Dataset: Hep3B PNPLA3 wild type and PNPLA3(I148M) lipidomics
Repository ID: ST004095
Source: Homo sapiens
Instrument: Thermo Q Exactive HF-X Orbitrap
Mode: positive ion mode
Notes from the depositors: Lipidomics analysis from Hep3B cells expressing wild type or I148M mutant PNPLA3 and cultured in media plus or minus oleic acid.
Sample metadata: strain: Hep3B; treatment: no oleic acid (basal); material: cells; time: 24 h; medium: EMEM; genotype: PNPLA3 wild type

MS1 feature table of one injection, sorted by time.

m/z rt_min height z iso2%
614.4836 21.16 1.5e6 - -
226.3314 21.16 1.2e6 - -
896.9274 21.18 3.9e6 - -
912.8426 21.18 3.6e6 - -
897.9168 21.18 2.7e6 - -
913.8596 21.18 2.1e6 - -
226.4544 21.18 1.7e6 - -
226.4608 21.18 1.6e6 - -
1770.5735 21.19 4.9e6 1 -
871.2474 21.21 4.0e6 - -
886.4852 21.21 4.0e6 - -
872.2390 21.21 2.7e6 - -
887.5007 21.21 2.5e6 - -
219.9508 21.21 1.9e6 - -
899.7440 21.22 5.8e6 1 -
1744.5587 21.22 5.4e6 1 82
219.6997 21.22 3.5e6 - -
219.7064 21.22 3.2e6 - -
640.6029 21.24 4.2e6 1 -
214.4268 21.24 4.0e6 - -
219.9568 21.24 1.7e6 - -
644.4932 21.24 1.1e6 - -
302.7897 21.25 1.6e6 - -
213.4525 21.25 1.0e6 - -
1475.3680 21.27 6.5e6 - -
1719.5445 21.27 4.8e6 1 -
1693.5260 21.27 4.8e6 - -
1477.3748 21.27 3.8e6 - -
909.8275 21.27 3.2e6 - -
213.1960 21.27 2.2e6 - -
1527.4001 21.27 2.1e6 1 74
213.4469 21.27 1.7e6 - -
964.9114 21.28 1.2e6 - -
860.1262 21.30 3.4e6 - -
980.8634 21.30 3.1e6 - -
967.8789 21.30 1.9e6 - -
846.5563 21.30 1.8e6 - -
1292.1972 21.30 1.4e6 - -
246.1011 21.30 8.1e5 - -
1859.7254 21.31 5.8e6 1 82
1237.1550 21.31 5.6e6 1 63
1449.3551 21.31 3.2e6 - -
671.5739 21.31 2.6e6 - -
702.6504 21.31 2.2e6 - -
257.2262 21.31 2.2e6 - -
1833.7090 21.31 2.0e6 1 -
215.1794 21.31 1.3e6 - -
1268.1291 21.31 1.3e6 1 -
1911.7558 21.31 1.3e6 1 99
233.2259 21.31 1.2e6 - -
911.7954 21.31 9.3e5 - -
614.5867 21.33 5.5e6 1 -
1194.1122 21.33 3.7e6 - -
243.2107 21.33 2.5e6 - -
1196.1198 21.33 2.3e6 - -
916.8317 21.33 2.1e6 1 -
1885.7397 21.33 2.0e6 1 -
1813.6543 21.33 2.0e6 - -
287.2730 21.33 1.9e6 - -
1216.0953 21.33 1.8e6 1 -
259.2418 21.33 1.6e6 - -
229.1951 21.33 1.2e6 - -
1888.7530 21.33 1.1e6 - -
285.2422 21.33 9.5e5 - -
420.3183 21.33 8.0e5 - -
219.2105 21.33 7.9e5 - -
681.4827 21.33 7.2e5 - -
988.8360 21.33 5.0e5 - -
968.8664 21.34 3.0e6 1 -
697.5896 21.34 1.8e6 - -
247.2417 21.34 1.2e6 - -
954.8473 21.34 1.2e6 - -
824.7680 21.34 1.1e6 - -
1028.9162 21.34 1.0e6 - -
367.3355 21.34 8.8e5 - -
1806.6517 21.34 6.0e5 - -
371.3153 21.34 5.3e5 - -
1341.2188 21.36 2.8e6 1 48
949.8185 21.36 2.1e6 1 -
1252.1742 21.36 1.5e6 - -
383.3669 21.36 1.2e6 - -
496.4207 21.36 8.6e5 - -
957.8091 21.36 5.4e5 - -
971.8816 21.37 4.2e6 - -
1032.8938 21.37 2.7e6 1 -
383.3303 21.37 2.2e6 - -
645.5812 21.37 1.7e6 1 -
1304.2049 21.37 1.2e6 - -
452.3941 21.37 1.1e6 - -
987.8335 21.37 1.1e6 - -
229.7081 21.37 5.6e5 - -
723.6010 21.39 6.2e6 1 13
890.8164 21.39 4.5e6 1 -
939.7775 21.39 3.0e6 1 29
974.8716 21.39 2.7e6 1 -
935.8023 21.39 1.9e6 1 -
1367.2324 21.39 1.8e6 1 80
961.8171 21.39 1.7e6 1 -
1820.6645 21.39 1.4e6 1 -
504.0404 21.39 1.3e6 - -
617.5503 21.39 1.0e6 - -
1393.2497 21.39 1.0e6 - -
739.5738 21.39 1.0e6 - -
537.5352 21.39 9.2e5 - -
1000.8973 21.39 9.0e5 1 -
1303.2010 21.39 8.6e5 - -
234.0970 21.39 7.4e5 - -
1619.4635 21.39 7.2e5 1 52
911.7500 21.39 7.0e5 - -
1006.8788 21.40 5.8e6 1 -
862.8216 21.40 4.1e6 1 -
704.6301 21.40 1.5e6 - -
1394.2542 21.40 1.5e6 - -
589.5550 21.40 1.1e6 - -
927.0430 21.40 1.0e6 - -
910.7608 21.40 1.0e6 - -
1567.4335 21.40 9.3e5 1 59
703.6540 21.40 8.9e5 - -
928.0591 21.40 6.1e5 - -
1541.4176 21.40 6.1e5 1 82
228.1958 21.40 5.9e5 - -
619.5656 21.42 4.6e6 1 12
864.7978 21.42 3.0e6 1 -
942.8483 21.42 2.2e6 1 -
1793.6456 21.42 1.8e6 1 87
1594.4521 21.42 1.6e6 - -
743.6409 21.42 8.0e5 - -
1329.2191 21.42 5.6e5 - -
913.7619 21.43 5.2e6 1 28
948.8562 21.43 4.7e6 1 24
591.5343 21.43 3.9e6 1 -
1767.6330 21.43 2.6e6 1 79
885.0854 21.43 1.2e6 - -
900.6833 21.43 1.2e6 - -
760.5825 21.43 1.1e6 - -
271.1513 21.43 1.0e6 - -
886.0747 21.43 8.9e5 - -
901.6998 21.43 7.8e5 - -
223.2040 21.43 6.4e5 - -
970.8792 21.45 5.5e6 - -
836.8058 21.45 4.0e6 1 19
563.5389 21.45 1.5e6 1 -
1061.9291 21.45 1.1e6 1 -
214.4276 21.45 8.9e5 - -
1277.1851 21.45 5.9e5 1 -
1034.9100 21.46 6.0e6 1 30
707.6056 21.46 1.1e6 - -
384.3255 21.46 9.5e5 - -
1741.6160 21.46 9.2e5 1 -
1013.8486 21.46 7.5e5 - -
1330.2213 21.46 6.1e5 1 -
1080.9480 21.46 5.4e5 - -
615.4865 21.46 5.2e5 - -
593.5498 21.48 4.6e6 1 -
565.5182 21.48 2.8e6 1 -
922.8419 21.48 2.4e6 1 22
887.7461 21.48 2.4e6 1 -
874.3249 21.48 6.0e5 - -
859.4050 21.48 5.6e5 - -
980.8635 21.49 2.9e6 1 -
1265.1878 21.49 2.7e6 1 -
482.4050 21.49 1.3e6 - -
680.6356 21.49 9.9e5 - -
1504.4052 21.49 9.3e5 1 -
1279.1963 21.49 5.5e5 - -
654.6181 21.50 5.7e6 1 -
996.8942 21.50 1.9e6 1 -
1317.2184 21.50 1.7e6 1 62
1593.4469 21.50 1.1e6 - -
810.7903 21.50 8.1e5 1 -
273.1845 21.50 7.8e5 - -
989.8482 21.50 7.7e5 - -
765.5939 21.52 1.9e6 1 -
243.2107 21.52 1.4e6 - -
1595.4557 21.52 1.3e6 1 -
1386.2039 21.52 1.2e6 1 -
229.1949 21.52 7.6e5 - -
219.2105 21.52 5.1e5 - -
749.6200 21.54 6.7e6 1 13
979.8082 21.54 2.7e6 1 -
727.6381 21.54 2.1e6 - -
257.2261 21.54 1.6e6 - -
1476.2465 21.54 1.5e6 1 -
1408.2674 21.54 1.4e6 - -
287.2729 21.54 1.1e6 - -
247.2417 21.54 9.7e5 - -
800.6900 21.54 9.3e5 - -
632.6336 21.54 6.7e5 - -
1014.9048 21.55 1.9e6 1 -
215.1794 21.55 1.4e6 - -
959.7678 21.55 1.2e6 - -
565.5662 21.55 1.2e6 - -
383.3303 21.55 1.1e6 - -
1407.2646 21.55 9.0e5 - -
259.2417 21.55 9.0e5 - -
1000.9156 21.55 8.9e5 - -
713.6551 21.55 8.8e5 - -
732.5496 21.55 8.6e5 - -
273.2574 21.55 7.4e5 - -
665.6547 21.57 3.9e6 1 -
